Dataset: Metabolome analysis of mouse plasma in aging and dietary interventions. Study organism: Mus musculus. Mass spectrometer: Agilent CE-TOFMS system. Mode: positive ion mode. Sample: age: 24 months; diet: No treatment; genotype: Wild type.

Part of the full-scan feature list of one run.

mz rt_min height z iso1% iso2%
66.024 50.01 8.8e3 - - -
66.521 50.01 5.1e3 - - -
68.024 50.01 3.9e3 - - -
83.149 50.01 2.9e3 - - -
66.823 50.02 3.6e3 - - -
425.213 50.03 6.1e3 - - -
66.160 50.05 1.3e4 - - -
162.991 50.05 4.3e3 - - -
134.997 50.06 4.8e3 - - -
297.239 50.06 2.9e3 - - -
116.996 50.07 5.3e3 - - -
297.245 50.08 2.6e3 - - -
65.621 50.10 2.0e4 - - -
65.930 50.11 9.6e3 - - -
311.254 50.12 4.7e3 - - -
67.247 50.13 2.8e3 - - -
164.984 50.13 2.6e3 - - -
425.213 50.17 6.1e3 - - -
68.022 50.17 3.9e3 - - -
65.836 50.18 1.1e4 - - -
377.330 50.21 3.4e3 - - -
83.149 50.21 2.9e3 - - -
297.239 50.21 2.5e3 - - -
134.997 50.25 5.7e3 - - -
66.733 50.25 3.9e3 - - -
167.023 50.26 2.1e4 - - -
66.427 50.26 5.5e3 - - -
67.327 50.28 2.5e3 - - -
66.160 50.30 1.3e4 - - -
65.818 50.30 1.2e4 - - -
165.013 50.35 2.5e3 - - -
116.986 50.36 5.0e3 - - -
66.578 50.36 4.6e3 - - -
165.063 50.38 3.5e3 - - -
67.026 50.38 3.3e3 - - -
151.095 50.39 3.6e3 - - -
66.888 50.39 3.5e3 - - -
66.160 50.43 1.3e4 - - -
93.053 50.43 3.4e3 - - -
65.897 50.46 1.0e4 - - -
487.367 50.48 2.7e3 - - -
162.995 50.50 4.0e3 - - -
377.322 50.50 3.6e3 - - -
151.090 50.52 4.3e3 - - -
66.253 50.57 7.4e3 - - -
107.069 50.57 3.7e3 - - -
66.653 50.59 4.5e3 - - -
65.799 50.60 1.3e4 - - -
66.230 50.60 7.9e3 - - -
67.342 50.61 2.5e3 - - -
66.305 50.62 7.0e3 - - -
66.418 50.62 6.0e3 - - -
68.017 50.63 4.1e3 - - -
67.200 50.65 3.0e3 - - -
83.149 50.66 3.1e3 - - -
97.171 50.71 8.7e3 - - -
87.042 50.71 3.7e3 - - -
297.239 50.71 2.9e3 - - -
64.979 50.72 2.7e3 - - -
93.053 50.75 3.3e3 - - -
311.260 50.76 3.7e3 - - -
66.399 50.77 5.7e3 - - -
134.997 50.77 5.2e3 - - -
67.021 50.78 3.1e3 - - -
135.002 50.79 6.5e3 - - -
162.991 50.79 4.9e3 - - -
425.220 50.80 6.6e3 - - -
67.332 50.80 2.6e3 - - -
385.291 50.81 2.7e3 - - -
66.300 50.82 7.0e3 - - -
87.080 50.82 2.7e3 - - -
164.984 50.88 2.8e3 - - -
267.228 50.88 2.5e3 - - -
165.014 50.88 2.4e3 - - -
64.975 50.89 2.5e3 - - -
65.799 50.91 1.2e4 - - -
135.002 50.95 6.3e3 - - -
162.995 50.95 4.2e3 - - -
311.254 50.96 4.5e3 - - -
165.059 50.96 4.1e3 - - -
84.962 50.96 3.2e3 - - -
68.068 50.96 2.5e3 - - -
66.230 50.97 8.2e3 - - -
66.253 50.98 7.5e3 - - -
66.926 50.98 3.7e3 - - -
66.160 50.99 1.3e4 - - -
83.149 51.00 3.0e3 - - -
297.239 51.01 2.4e3 - - -
66.024 51.02 8.8e3 - - -
97.170 51.03 5.4e3 - - -
385.299 51.03 2.5e3 - - -
425.213 51.07 6.4e3 1 28 -
68.020 51.07 3.8e3 - - -
51.106 51.07 2.6e3 - - -
67.171 51.08 3.3e3 - - -
182.038 51.10 2.7e3 - - -
66.526 51.12 4.9e3 - - -
83.149 51.13 2.8e3 - - -
66.371 51.15 6.1e3 - - -
297.246 51.15 2.5e3 - - -
66.024 51.16 9.0e3 - - -
66.483 51.17 5.4e3 - - -
457.353 51.18 3.0e3 - - -
65.874 51.20 1.1e4 - - -
153.030 51.20 7.4e3 - - -
182.033 51.21 3.0e3 - - -
67.200 51.26 3.1e3 - - -
64.021 51.27 3.8e3 - - -
413.324 51.27 3.6e3 - - -
117.009 51.27 3.3e3 - - -
67.276 51.27 2.7e3 - - -
66.728 51.28 4.0e3 - - -
66.926 51.28 3.1e3 - - -
297.239 51.29 2.8e3 - - -
65.855 51.33 1.1e4 - - -
135.002 51.33 5.8e3 - - -
134.997 51.35 6.5e3 - - -
116.986 51.35 5.8e3 - - -
165.059 51.35 3.8e3 - - -
425.213 51.36 6.2e3 - - -
66.427 51.36 5.5e3 - - -
66.253 51.37 8.0e3 - - -
66.160 51.46 1.3e4 - - -
135.002 51.46 5.9e3 - - -
66.860 51.46 3.5e3 - - -
66.625 51.48 4.2e3 - - -
297.245 51.48 2.5e3 - - -
64.017 51.49 3.8e3 - - -
425.213 51.50 6.6e3 - - -
93.053 51.50 3.2e3 - - -
67.021 51.52 3.1e3 - - -
182.033 51.52 2.9e3 - - -
197.224 51.52 2.6e3 - - -
151.089 51.53 4.2e3 - - -
68.017 51.53 4.1e3 - - -
66.931 51.53 3.2e3 - - -
385.291 51.56 2.5e3 - - -
134.997 51.58 6.2e3 - - -
87.042 51.58 2.9e3 - - -
165.005 51.58 2.5e3 - - -
135.002 51.59 6.3e3 - - -
116.996 51.59 5.9e3 - - -
162.991 51.59 4.8e3 - - -
84.962 51.59 3.1e3 - - -
66.399 51.60 6.0e3 - - -
162.995 51.63 3.2e3 - - -
93.053 51.65 3.2e3 - - -
68.023 51.68 3.9e3 - - -
151.089 51.69 3.8e3 - - -
97.171 51.70 5.8e3 - - -
83.149 51.70 3.1e3 - - -
66.028 51.71 9.0e3 - - -
66.837 51.71 3.7e3 - - -
87.080 51.71 2.8e3 - - -
165.059 51.73 3.6e3 - - -
116.986 51.75 5.3e3 - - -
65.986 51.77 8.8e3 - - -
67.224 51.77 2.9e3 - - -
66.196 51.78 9.5e3 - - -
93.049 51.78 3.7e3 - - -
117.008 51.81 3.1e3 - - -
425.220 51.82 6.1e3 - - -
297.239 51.83 2.8e3 - - -
84.959 51.85 2.7e3 - - -
151.089 51.86 3.8e3 - - -
93.053 51.88 3.2e3 - - -
64.017 51.89 4.3e3 - - -
425.213 51.90 6.6e3 - - -
65.696 51.91 1.6e4 - - -
66.024 51.91 8.8e3 - - -
66.870 51.93 3.6e3 - - -
68.020 51.96 4.0e3 - - -
135.002 51.97 6.5e3 - - -
162.991 51.97 4.3e3 - - -
151.095 52.01 3.5e3 - - -
162.995 52.03 3.6e3 - - -
66.230 52.07 7.9e3 - - -
93.052 52.08 3.4e3 - - -
425.220 52.09 6.6e3 - - -
66.465 52.11 5.4e3 - - -
117.009 52.11 2.9e3 - - -
66.427 52.12 5.8e3 - - -
74.136 52.16 2.5e3 - - -
107.073 52.17 3.5e3 - - -
385.291 52.17 2.5e3 - - -
67.375 52.18 2.5e3 - - -
68.998 52.19 5.9e3 - - -
65.977 52.20 8.5e3 - - -
116.997 52.20 5.0e3 - - -
66.653 52.21 4.4e3 - - -
64.017 52.21 4.0e3 - - -
93.049 52.21 3.4e3 - - -
297.245 52.21 2.8e3 - - -
67.026 52.22 3.1e3 - - -
51.106 52.22 2.7e3 - - -
182.038 52.23 2.9e3 - - -
66.672 52.25 4.2e3 - - -
68.020 52.29 4.0e3 - - -
66.983 52.29 3.2e3 - - -
116.986 52.30 4.8e3 - - -
